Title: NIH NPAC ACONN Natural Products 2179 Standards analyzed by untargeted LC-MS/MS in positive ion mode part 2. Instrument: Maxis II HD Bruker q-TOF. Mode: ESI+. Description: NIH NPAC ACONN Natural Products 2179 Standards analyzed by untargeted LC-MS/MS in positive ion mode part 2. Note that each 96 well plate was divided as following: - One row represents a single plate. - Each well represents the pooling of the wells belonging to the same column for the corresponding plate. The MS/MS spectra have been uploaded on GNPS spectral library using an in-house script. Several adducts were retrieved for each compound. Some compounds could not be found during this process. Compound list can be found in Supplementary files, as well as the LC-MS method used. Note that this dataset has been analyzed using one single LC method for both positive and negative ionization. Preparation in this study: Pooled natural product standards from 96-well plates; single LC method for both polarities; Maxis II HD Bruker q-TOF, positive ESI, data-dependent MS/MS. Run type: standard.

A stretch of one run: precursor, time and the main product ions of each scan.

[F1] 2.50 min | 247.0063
90.9024 : 91
108.9146 : 61
109.9776 : 50
125.0020 : 129
125.9699 : 53
140.9958 : 126
143.0142 : 475
143.9852 : 271
144.0192 : 58
153.8956 : 170
159.0078 : 999
161.0036 : 52
168.9190 : 227
168.9916 : 285
171.9053 : 358
186.9294 : 473
187.0024 : 629
189.9177 : 172

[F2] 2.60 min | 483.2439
79.0200 : 999
125.0604 : 426
145.1022 : 196
153.0559 : 210
155.0728 : 183
161.1337 : 151
171.1205 : 189
185.1332 : 128
187.1487 : 139
323.2010 : 857
333.1863 : 150
341.2102 : 742
342.2156 : 168
351.1968 : 567
359.2248 : 492
369.2036 : 571
370.2064 : 143
405.2286 : 127

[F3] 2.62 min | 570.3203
99.0922 : 19
100.0756 : 226
171.1510 : 32
310.1212 : 26
341.1400 : 227
342.1400 : 42
382.1653 : 46
383.1509 : 79
384.1490 : 20
454.2229 : 24
497.2663 : 18
510.2992 : 30
511.2835 : 85
512.2886 : 21
524.2734 : 33
528.3096 : 26
552.3068 : 34
570.3195 : 999

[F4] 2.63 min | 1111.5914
100.0758 : 130
171.1497 : 92
497.2690 : 36
556.3044 : 999
557.3075 : 261
558.3114 : 32

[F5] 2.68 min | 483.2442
79.0199 : 999
125.0592 : 394
145.1016 : 167
159.0773 : 178
159.1164 : 218
171.1193 : 227
177.0547 : 157
187.1487 : 149
305.1915 : 135
323.2010 : 716
341.2104 : 426
342.2148 : 177
351.1984 : 414
352.2037 : 122
359.2219 : 147
369.2054 : 300
387.2057 : 127
423.2567 : 213

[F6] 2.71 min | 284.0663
98.9776 : 58
121.0659 : 999
122.0678 : 113
133.1029 : 61
164.9933 : 75
177.0128 : 100
182.0475 : 110
197.0086 : 86
219.0149 : 110
223.9989 : 82
225.0049 : 179
231.0065 : 75
233.0516 : 73
242.0119 : 186
243.0172 : 99
245.0637 : 112
261.0282 : 166
273.0386 : 142

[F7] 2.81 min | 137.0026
77.9874 : 309
81.0170 : 48
86.0022 : 463
86.9913 : 890
87.0385 : 34
87.9988 : 129
95.0098 : 999
95.9993 : 716
96.9952 : 41
102.9536 : 173
104.0130 : 371
105.0072 : 97
106.9985 : 35
108.0183 : 34
116.0074 : 199
120.9642 : 44
125.0081 : 77
134.9819 : 35

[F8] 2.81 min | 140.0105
78.9957 : 512
80.9906 : 439
86.0040 : 368
88.9912 : 595
97.0098 : 999
99.0020 : 812
104.9582 : 293
109.9788 : 293
110.0090 : 827
115.0192 : 302
117.0160 : 280
119.0184 : 470
122.9996 : 340
124.9638 : 816
125.0029 : 262
125.9727 : 994
127.0012 : 380
127.9520 : 289

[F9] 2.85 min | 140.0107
73.0180 : 163
78.9567 : 145
78.9962 : 139
79.0248 : 250
86.9929 : 182
88.9936 : 246
90.9925 : 328
96.9859 : 95
97.0061 : 999
99.0017 : 807
101.9918 : 154
104.9966 : 224
106.9524 : 76
119.0010 : 247
122.9936 : 226
124.9651 : 279
125.9748 : 493
127.9520 : 180

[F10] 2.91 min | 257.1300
101.9480 : 534
119.9615 : 469
134.9570 : 999
152.9690 : 575
155.9840 : 273
168.9646 : 216
171.0921 : 366
186.1138 : 328
196.9554 : 280
199.0896 : 295
200.1034 : 225
213.0991 : 269
227.0817 : 405
228.0874 : 363
229.1386 : 349
241.0960 : 265
242.1083 : 309
257.1284 : 510

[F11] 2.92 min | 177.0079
76.9984 : 84
78.9926 : 68
86.0027 : 312
86.9928 : 197
87.9923 : 47
95.0092 : 999
96.0063 : 395
97.0056 : 159
104.0146 : 593
105.0123 : 155
108.9938 : 52
116.0065 : 222
117.0054 : 180
118.0006 : 73
125.0107 : 64
126.0091 : 81
146.0103 : 53
147.0052 : 66

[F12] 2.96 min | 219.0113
80.9942 : 58
97.0074 : 197
99.0069 : 204
104.0507 : 73
110.9783 : 71
120.9908 : 82
122.9842 : 115
140.9969 : 242
143.9332 : 107
143.9832 : 608
158.9566 : 215
159.0076 : 999
160.0154 : 68
161.9937 : 171
168.9536 : 133
173.0296 : 72
189.0520 : 75
203.1518 : 58

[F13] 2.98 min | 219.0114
119.0867 : 35
125.9746 : 82
134.9545 : 64
140.9971 : 157
143.9335 : 41
143.9835 : 265
144.9700 : 49
144.9930 : 53
145.9156 : 41
145.9778 : 82
152.9700 : 54
159.0081 : 999
161.0017 : 87
171.0051 : 44
171.0374 : 44
176.9407 : 35
200.9965 : 76
219.0117 : 69

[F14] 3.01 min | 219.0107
79.0205 : 42
97.0078 : 69
108.9896 : 46
110.9857 : 42
122.9838 : 46
123.9819 : 36
138.9839 : 41
140.9961 : 111
143.9291 : 60
143.9852 : 771
144.9861 : 56
153.0540 : 52
158.9561 : 121
159.0078 : 999
159.9948 : 45
161.0012 : 63
162.9812 : 41
219.0108 : 139

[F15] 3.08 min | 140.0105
79.0202 : 291
80.9900 : 239
90.9769 : 227
96.9702 : 144
97.0056 : 860
99.0025 : 999
108.9986 : 180
109.9424 : 141
125.0035 : 299
125.9698 : 293

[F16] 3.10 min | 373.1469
147.0824 : 76
156.9944 : 999
157.9979 : 32
239.1408 : 211
294.9568 : 35
373.1440 : 388

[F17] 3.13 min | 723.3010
136.9773 : 157
154.9848 : 75
156.9940 : 396
172.9963 : 69
174.0591 : 53
195.2000 : 55
217.1607 : 115
219.0214 : 64
231.0129 : 61
239.1356 : 58
295.1188 : 99
373.1468 : 999
374.1420 : 131
376.2062 : 115
461.0945 : 53
512.1770 : 57
545.2036 : 81
647.3156 : 84

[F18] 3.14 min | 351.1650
91.0538 : 103
95.0849 : 585
105.0691 : 146
117.0018 : 174
119.0857 : 165
121.0669 : 68
123.0832 : 76
133.0645 : 111
133.1020 : 124
135.0154 : 71
145.0643 : 68
147.0808 : 814
148.0889 : 93
161.0966 : 500
162.1024 : 111
189.1653 : 66
217.1589 : 999
218.1628 : 164

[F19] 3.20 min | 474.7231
95.0851 : 133
107.0871 : 79
109.1006 : 114
121.1027 : 95
137.1344 : 85
140.0032 : 456
158.0137 : 586
176.0244 : 627
194.0342 : 160
200.0238 : 66
201.1655 : 79
213.1651 : 68
218.0169 : 721
236.0279 : 999
237.0334 : 67
278.0364 : 272
296.0323 : 169
409.3448 : 81

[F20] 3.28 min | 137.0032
76.9982 : 71
77.9869 : 361
80.0111 : 49
85.0905 : 54
86.0024 : 273
86.9922 : 683
87.9981 : 47
95.0089 : 999
95.9993 : 912
97.0042 : 142
104.0148 : 554
105.0063 : 70
108.0132 : 30
116.0078 : 371
116.9941 : 41
125.0113 : 98

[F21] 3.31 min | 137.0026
77.0373 : 43
77.9876 : 318
86.0027 : 258
86.9927 : 697
87.9294 : 45
87.9961 : 125
89.0432 : 53
95.0091 : 999
95.9987 : 908
97.0026 : 143
98.0413 : 65
99.0039 : 61
104.0156 : 634
107.9913 : 66
108.0103 : 109
116.0068 : 208
116.9928 : 34
125.0112 : 297

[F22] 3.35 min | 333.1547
101.0070 : 404
129.0706 : 231
130.0818 : 264
133.1022 : 157
142.0811 : 279
152.9649 : 136
155.0617 : 186
155.0861 : 145
157.1028 : 304
158.0724 : 619
159.0102 : 139
159.0803 : 197
161.0985 : 439
171.0825 : 186
186.0997 : 168
187.1464 : 318
212.9985 : 168
215.1444 : 999

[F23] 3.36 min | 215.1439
76.9959 : 141
86.0012 : 402
95.0095 : 999
104.0158 : 533
116.0068 : 557
125.0142 : 471
129.0702 : 269
130.0760 : 140
141.0732 : 131
142.0783 : 301
143.0866 : 138
146.0065 : 513
147.0824 : 175
158.0719 : 230
167.0911 : 147
173.0964 : 162
185.0968 : 214
215.1416 : 293

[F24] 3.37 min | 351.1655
101.0055 : 193
105.0689 : 128
131.0859 : 100
133.1005 : 90
141.0717 : 92
142.0774 : 112
143.0834 : 102
145.1018 : 91
158.0678 : 95
159.0819 : 257
159.1181 : 157
160.0864 : 93
161.0958 : 209
173.0971 : 300
185.1062 : 139
186.1032 : 113
187.1520 : 104
215.1445 : 999

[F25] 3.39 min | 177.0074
77.9895 : 38
86.0024 : 298
86.9931 : 167
87.9980 : 52
91.0536 : 40
95.0094 : 999
96.0063 : 325
97.0029 : 124
104.0143 : 514
105.0136 : 119
107.0006 : 40
116.0061 : 235
117.0047 : 258
118.0010 : 63
125.0102 : 157
126.0111 : 116
146.0090 : 45
147.0056 : 102

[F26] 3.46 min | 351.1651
91.0538 : 193
105.0699 : 138
107.0849 : 148
121.1033 : 262
123.0770 : 182
133.1022 : 114
135.0829 : 233
145.1075 : 194
149.0973 : 223
150.0988 : 128
159.0784 : 166
161.0963 : 155
165.0927 : 280
177.0941 : 117
187.1156 : 118
205.1615 : 166
215.1400 : 285
233.1542 : 999

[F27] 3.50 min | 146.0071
70.9572 : 126
72.9371 : 169
76.9944 : 146
77.9872 : 220
86.0015 : 447
86.9911 : 366
89.9398 : 151
90.9470 : 356
95.0112 : 999
95.9976 : 303
101.0104 : 103
104.0151 : 542
108.0160 : 133
116.9095 : 150
118.9504 : 110
123.9468 : 98
134.9200 : 328
139.9254 : 142

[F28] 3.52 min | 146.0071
71.9300 : 63
77.9873 : 180
85.9621 : 79
86.0036 : 57
86.9904 : 176
87.9950 : 62
88.9682 : 124
90.9481 : 169
95.0100 : 999
95.9987 : 680
103.9867 : 66
104.0145 : 104
105.9175 : 52
108.9621 : 77
109.9481 : 58
118.9246 : 60
134.9174 : 63
136.9176 : 87

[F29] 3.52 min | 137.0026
77.9872 : 339
86.0034 : 166
86.9936 : 694
87.0207 : 45
87.9300 : 59
87.9997 : 57
95.0097 : 954
95.9989 : 999
97.0023 : 92
99.0081 : 47
102.9474 : 76
104.0134 : 461
108.0100 : 44
109.0011 : 72
113.0219 : 47
116.0045 : 161
116.1311 : 66
125.0100 : 52

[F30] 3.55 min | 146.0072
77.9866 : 523
86.0010 : 409
86.9882 : 224
90.9455 : 820
94.9916 : 267
95.0066 : 999
95.9968 : 126
96.0144 : 239
104.0121 : 481
106.9232 : 273
107.0019 : 139
116.9074 : 129
117.9751 : 224
118.9221 : 177
126.9821 : 183
134.9208 : 260
136.9161 : 152
137.9174 : 162

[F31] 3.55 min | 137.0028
74.0094 : 158
77.9879 : 211
80.0127 : 71
86.0024 : 200
86.9917 : 999
87.9278 : 40
87.9968 : 57
90.0024 : 90
95.0096 : 964
95.9988 : 785
97.0074 : 126
99.0048 : 47
104.0148 : 500
105.0172 : 42
108.0109 : 43
115.9849 : 47
116.0071 : 147
125.0101 : 86

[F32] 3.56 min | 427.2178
79.0205 : 999
101.0617 : 158
105.0730 : 109
107.0888 : 123
110.0618 : 99
125.0612 : 85
133.1025 : 113
134.1057 : 79
135.0790 : 83
158.1168 : 96
175.1506 : 120
179.0616 : 77
185.1339 : 135
203.1442 : 222
220.1697 : 90
230.1557 : 82
231.1396 : 594
249.1499 : 477

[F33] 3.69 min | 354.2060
105.0489 : 107
107.0501 : 53
119.0447 : 110
140.9995 : 36
143.0828 : 89
145.0616 : 44
145.0977 : 67
163.1148 : 88
164.1007 : 58
197.9351 : 36
199.0248 : 68
205.0915 : 56
241.0506 : 68
251.0084 : 52
255.1335 : 84
262.2215 : 60
321.0843 : 46
354.2026 : 999

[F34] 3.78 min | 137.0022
77.9853 : 107
78.9691 : 55
86.0036 : 140
86.9930 : 728
94.9481 : 78
95.0090 : 380
95.0695 : 71
96.0005 : 999
96.8956 : 32
97.0023 : 186
104.0146 : 468
105.0042 : 44
105.9169 : 38
108.1316 : 59
116.0056 : 103
125.0166 : 49

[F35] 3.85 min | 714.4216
83.0478 : 117
119.0855 : 81
175.0755 : 81
175.1500 : 61
185.1348 : 57
203.1441 : 240
204.1449 : 64
213.1274 : 92
217.1605 : 249
221.1533 : 230
222.1574 : 66
231.1381 : 999
232.1410 : 137
249.1487 : 465
331.1906 : 537
332.1940 : 128
349.2022 : 90
366.2286 : 259

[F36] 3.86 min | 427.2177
79.0200 : 999
81.0148 : 42
83.0478 : 114
203.1421 : 50
221.1535 : 39
231.1372 : 207
249.1499 : 180
250.1556 : 41
331.1905 : 662
332.1953 : 50

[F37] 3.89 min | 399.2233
79.0187 : 839
95.0860 : 91
103.0553 : 133
119.0823 : 174
143.0827 : 150
145.1001 : 112
151.0723 : 139
153.0883 : 99
159.0804 : 127
162.0611 : 120
231.1439 : 128
232.1422 : 89
233.1549 : 999
247.0873 : 117
248.1249 : 93
268.1689 : 110
279.0690 : 105
359.1356 : 104

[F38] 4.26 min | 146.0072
71.9299 : 508
76.9966 : 449
86.0037 : 534
86.9929 : 999
87.9009 : 564
95.0077 : 855
95.9981 : 437
104.0052 : 513
108.9536 : 328
116.9828 : 730
118.9449 : 184
123.9617 : 394
132.9613 : 213
134.9128 : 172

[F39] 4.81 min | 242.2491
84.0778 : 118
92.9471 : 61
107.0839 : 80
140.1440 : 80
146.9624 : 75
160.9235 : 58
196.2065 : 74
202.0408 : 44
224.2250 : 163
240.0087 : 77
242.2482 : 999

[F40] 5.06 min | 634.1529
176.0667 : 12
191.1366 : 20
232.1220 : 10
283.0187 : 8
302.0625 : 10
314.9779 : 8
358.0667 : 17
364.0470 : 10
372.9713 : 8
401.3320 : 8
404.0864 : 8
432.0913 : 15
486.1511 : 8
560.2098 : 8
598.0766 : 9
619.0636 : 13
620.4291 : 10
634.1546 : 999

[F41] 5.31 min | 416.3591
79.0042 : 141
79.0202 : 999
80.9443 : 47
82.0643 : 48
85.0980 : 93
111.1177 : 60
119.0864 : 80
121.0999 : 113
125.1331 : 58
128.1118 : 47
135.1177 : 47
158.1070 : 66
178.1521 : 69
226.2143 : 88
321.3156 : 146
338.3426 : 796
339.3457 : 90
413.0125 : 77

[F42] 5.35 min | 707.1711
73.0444 : 13
225.0472 : 12
286.0107 : 5
287.0240 : 6
300.0703 : 6
301.0633 : 9
357.0704 : 15
358.0708 : 8
360.0244 : 7
371.1673 : 8
449.1173 : 6
707.1700 : 999

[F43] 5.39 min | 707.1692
164.0920 : 20
200.9250 : 20
214.0243 : 23
225.0421 : 27
226.8676 : 18
269.0681 : 27
286.9976 : 27
296.2749 : 22
298.9190 : 26
302.0445 : 26
336.8044 : 23
361.0249 : 18
371.1638 : 42
373.1066 : 28
458.2310 : 18
505.6638 : 23
694.5256 : 20
707.1741 : 999

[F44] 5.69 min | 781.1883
104.1091 : 20
224.0630 : 13
225.0603 : 21
227.0326 : 14
285.0054 : 18
286.0042 : 14
288.0119 : 20
299.0606 : 15
300.0605 : 18
356.0743 : 15
357.0664 : 28
358.0648 : 13
361.0274 : 17
363.0312 : 14
373.0963 : 37
432.0978 : 13
433.0857 : 15
781.1902 : 999

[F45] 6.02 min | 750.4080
331.1464 : 57
487.1763 : 33
693.3526 : 161
694.3549 : 64
695.3537 : 66
709.3848 : 999
710.3889 : 356
711.3834 : 342
712.3820 : 48

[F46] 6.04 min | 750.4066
147.1165 : 42
331.1444 : 43
387.2081 : 43
487.1856 : 41
693.3539 : 156
694.3565 : 49
695.3553 : 67
709.3840 : 999
710.3871 : 410
711.3823 : 301
712.3812 : 39

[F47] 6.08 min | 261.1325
74.9396 : 49
78.0155 : 56
91.0540 : 84
105.0339 : 40
122.0246 : 42
128.0597 : 43
134.9881 : 43
149.0486 : 51
153.9822 : 50
168.9819 : 48
170.9598 : 48
180.9904 : 91
190.9845 : 52
194.0106 : 66
218.9703 : 64
219.9895 : 64
233.9013 : 83
261.1310 : 999

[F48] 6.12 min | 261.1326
74.9391 : 41
79.0220 : 54
79.0508 : 51
92.9488 : 74
111.0441 : 44
115.9610 : 59
131.0862 : 77
134.0965 : 40
135.9865 : 40
152.9914 : 110
156.9641 : 41
170.9968 : 61
172.9548 : 41
179.0726 : 44
189.0023 : 52
228.8952 : 70
233.8969 : 51
261.1321 : 999

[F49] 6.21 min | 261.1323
92.9485 : 50
133.0662 : 48
133.1057 : 33
134.0849 : 42
144.0549 : 38
151.9247 : 46
152.9507 : 35
191.0013 : 52
194.0144 : 157
210.8791 : 40
219.1241 : 76
219.1588 : 33
228.8600 : 58
228.8938 : 75
229.8024 : 37
233.8982 : 97
251.9002 : 50
261.1307 : 999

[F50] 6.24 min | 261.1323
93.0677 : 35
117.0700 : 51
133.9717 : 38
149.0576 : 33
152.9896 : 64
154.9469 : 48
170.9960 : 130
172.9627 : 72
176.0022 : 33
178.9896 : 46
180.9934 : 53
194.0120 : 64
210.8892 : 38
228.8993 : 44
233.8955 : 54
234.8463 : 37
238.0121 : 37
261.1325 : 999

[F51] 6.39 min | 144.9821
90.9346 : 46
98.9504 : 211
108.9442 : 88
121.9664 : 999
123.9757 : 47
131.9609 : 105

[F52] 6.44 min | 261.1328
92.9459 : 33
95.8910 : 49
116.0615 : 36
123.1205 : 31
133.0986 : 39
136.9534 : 31
146.0702 : 42
147.0839 : 28
152.9546 : 45
153.9970 : 28
161.0976 : 29
162.9808 : 41
170.9931 : 80
189.0091 : 93
194.0119 : 90
203.0584 : 35
237.9943 : 40
261.1318 : 999

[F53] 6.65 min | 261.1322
74.9365 : 75
110.9619 : 38
120.0900 : 46
123.0459 : 42
133.9235 : 33
145.0651 : 38
152.9879 : 44
156.9621 : 61
161.0980 : 61
170.9963 : 130
177.9987 : 39
182.9856 : 39
188.1255 : 36
238.8756 : 55
245.1620 : 33
251.8952 : 55
251.9189 : 70
261.1311 : 999

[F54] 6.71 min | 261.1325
79.0197 : 32
91.0508 : 36
92.9476 : 78
105.0611 : 45
116.9661 : 36
121.0665 : 34
133.0980 : 43
156.9615 : 33
161.1064 : 35
170.9952 : 93
176.0020 : 30
191.0907 : 31
194.0090 : 49
202.1737 : 39
220.1767 : 46
228.8940 : 154
233.8967 : 67
261.1310 : 999

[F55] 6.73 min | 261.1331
74.9295 : 85
95.0906 : 57
118.9705 : 50
121.0671 : 64
128.0625 : 54
140.0684 : 65
146.0770 : 65
154.9500 : 141
170.9949 : 138
174.0693 : 62
190.9889 : 74
194.0052 : 54
207.1253 : 54
217.1682 : 88
228.9007 : 52
229.9050 : 62
251.9091 : 55
261.1316 : 999

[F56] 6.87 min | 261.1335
74.9374 : 67
92.9477 : 48
95.0639 : 37
105.0178 : 55
105.0649 : 68
107.0491 : 61
115.0745 : 39
121.0297 : 42
132.9371 : 46
133.9795 : 41
140.9463 : 48
146.0716 : 120
170.9949 : 93
176.0054 : 50
228.8988 : 96
233.9032 : 65
238.8788 : 67
261.1325 : 999

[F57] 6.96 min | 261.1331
91.0479 : 56
98.9626 : 47
107.0477 : 107
108.0543 : 32
108.9386 : 31
108.9686 : 68
112.8971 : 65
146.0735 : 61
154.9588 : 66
161.0987 : 31
164.1120 : 85
164.9425 : 43
171.9988 : 35
173.1024 : 33
179.1089 : 31
180.9942 : 43
204.0150 : 53
261.1317 : 999

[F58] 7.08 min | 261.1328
74.9336 : 61
91.0537 : 31
123.0672 : 34
133.0651 : 30
138.9611 : 33
149.0858 : 46
151.1111 : 39
159.0811 : 27
162.9798 : 44
170.9971 : 114
191.0100 : 30
195.0175 : 45
214.9882 : 31
215.8984 : 31
220.1683 : 31
232.9959 : 30
251.9173 : 28
261.1339 : 999

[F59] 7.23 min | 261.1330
107.0496 : 29
118.0653 : 24
121.0643 : 39
131.0484 : 39
146.0726 : 36
148.0851 : 30
154.9460 : 22
156.9666 : 26
170.0519 : 22
170.9946 : 129
175.8807 : 55
178.1259 : 23
178.9181 : 24
194.0080 : 30
210.8854 : 60
217.1547 : 24
220.8782 : 31
261.1324 : 999

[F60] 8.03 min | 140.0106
76.9656 : 110
77.9862 : 142
78.9955 : 370
79.0162 : 116
80.9917 : 275
81.0160 : 111
88.9940 : 219
92.9832 : 114
97.0076 : 820
98.9826 : 182
99.0034 : 999
100.9767 : 126
104.9554 : 183
106.9904 : 142
110.0102 : 419
117.0148 : 121
118.9829 : 162
124.9656 : 703

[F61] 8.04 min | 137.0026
76.9962 : 64
77.9877 : 271
86.0041 : 273
86.9924 : 935
87.9269 : 53
87.9998 : 78
89.9953 : 30
95.0093 : 952
95.9983 : 999
96.9950 : 35
98.9843 : 32
98.9995 : 44
102.9539 : 60
104.0152 : 794
109.0042 : 37
116.0061 : 298
118.9479 : 61
125.0118 : 191

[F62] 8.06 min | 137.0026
76.9964 : 90
77.9866 : 327
78.9883 : 43
79.0217 : 42
86.0028 : 324
86.9930 : 999
87.9274 : 102
94.9813 : 34
95.0088 : 998
95.9994 : 841
97.0035 : 134
99.0057 : 68
102.9524 : 36
104.0149 : 529
107.0005 : 39
108.0088 : 70
116.0074 : 294
125.0116 : 65

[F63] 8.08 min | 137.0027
73.9794 : 42
74.0142 : 33
76.9974 : 41
77.9876 : 421
86.0040 : 291
86.0399 : 33
86.9926 : 908
87.9309 : 52
87.9965 : 104
95.0091 : 999
95.0576 : 32
95.9751 : 38
95.9991 : 637
96.9992 : 73
99.0016 : 38
102.9527 : 93
104.0147 : 588
116.0055 : 165

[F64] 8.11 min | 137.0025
76.9954 : 66
77.8815 : 31
77.9864 : 200
86.0031 : 129
86.9922 : 458
95.0085 : 647
95.9989 : 999
97.0004 : 65
104.0145 : 443
116.0075 : 186
116.9959 : 35
125.0115 : 54

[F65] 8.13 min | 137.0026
76.9967 : 68
77.9876 : 314
86.0030 : 288
86.9916 : 699
87.9320 : 44
87.9886 : 38
95.0086 : 999
95.9986 : 748
104.0142 : 336
108.0071 : 54
108.9574 : 44
116.0086 : 100
125.0117 : 68

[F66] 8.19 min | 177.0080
86.0032 : 380
86.9920 : 186
87.9951 : 48
95.0091 : 999
96.0050 : 365
97.0044 : 170
102.9516 : 50
103.9968 : 47
104.0141 : 362
105.0132 : 47
108.9956 : 67
116.0069 : 213
117.0041 : 171
117.9998 : 98
125.0127 : 90
146.0101 : 57
147.0061 : 85
174.9850 : 49

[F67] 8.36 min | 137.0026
69.9859 : 66
77.9021 : 64
77.9880 : 170
78.9703 : 54
86.0032 : 207
86.9915 : 455
95.0094 : 999
95.8555 : 74
95.9987 : 316
96.0488 : 51
97.0037 : 163
97.0928 : 64
97.9888 : 58
102.9575 : 61
104.0143 : 207
111.0062 : 62
116.0078 : 396
121.9881 : 69

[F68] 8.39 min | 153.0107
72.9351 : 177
78.9955 : 496
79.0203 : 128
88.9916 : 196
90.9476 : 165
90.9818 : 78
97.0072 : 999
101.0138 : 125
104.9956 : 161
108.9897 : 61
109.0097 : 58
110.0188 : 217
122.9707 : 130
123.0084 : 160
138.9977 : 79
140.9815 : 182
141.0175 : 155
141.9888 : 72

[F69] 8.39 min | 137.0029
71.0065 : 59
77.9907 : 51
80.0120 : 67
86.0029 : 239
86.9928 : 613
87.9965 : 57
88.9763 : 45
90.0032 : 65
95.0085 : 999
95.9988 : 479
97.0028 : 102
99.0104 : 96
104.0145 : 440
105.0394 : 61
107.9867 : 52
116.0065 : 192
118.9461 : 44
125.0107 : 133

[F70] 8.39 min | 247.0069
90.9021 : 56
108.9137 : 31
125.0004 : 263
140.9941 : 121
141.9830 : 47
143.0119 : 254
143.9831 : 289
153.8954 : 99
157.0075 : 37
159.0079 : 999
160.0084 : 49
167.0007 : 50
168.9176 : 49
168.9909 : 252
171.9038 : 171
171.9806 : 45
186.9293 : 277
187.0027 : 462

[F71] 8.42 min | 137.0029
74.0078 : 49
76.9968 : 106
77.0338 : 60
77.9879 : 254
81.9967 : 46
86.0030 : 349
86.9923 : 379
95.0090 : 999
95.0457 : 45
95.9628 : 59
95.9992 : 885
98.0004 : 75
100.9845 : 89
102.9522 : 165
104.0138 : 370
116.0078 : 59
121.9873 : 55
125.0125 : 52

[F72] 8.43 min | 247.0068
90.9017 : 35
108.9027 : 45
109.9780 : 63
125.0024 : 217
125.9718 : 49
140.9975 : 125
143.0134 : 457
143.9840 : 229
153.8948 : 53
157.0140 : 58
159.0084 : 999
168.9205 : 115
168.9919 : 360
171.9049 : 181
171.9791 : 60
186.9270 : 335
187.0027 : 654
204.9354 : 59

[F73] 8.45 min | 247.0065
90.9035 : 113
99.0024 : 41
125.0011 : 183
127.9946 : 65
140.9962 : 117
143.0122 : 458
143.9837 : 210
153.8954 : 150
159.0083 : 999
161.9937 : 34
166.9958 : 43
168.9202 : 154
168.9925 : 161
171.9056 : 196
185.0042 : 32
186.9293 : 280
187.0028 : 531
189.9169 : 68

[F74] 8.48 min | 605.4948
95.0104 : 85
137.9232 : 91
152.9480 : 361
154.9435 : 97
155.9346 : 255
170.9574 : 999
172.9621 : 95
188.9686 : 217
247.9307 : 140
339.9387 : 73
530.5468 : 67
536.4813 : 115
544.4860 : 86
545.4907 : 624
545.9891 : 286
546.4844 : 123
566.4797 : 96
575.4981 : 101
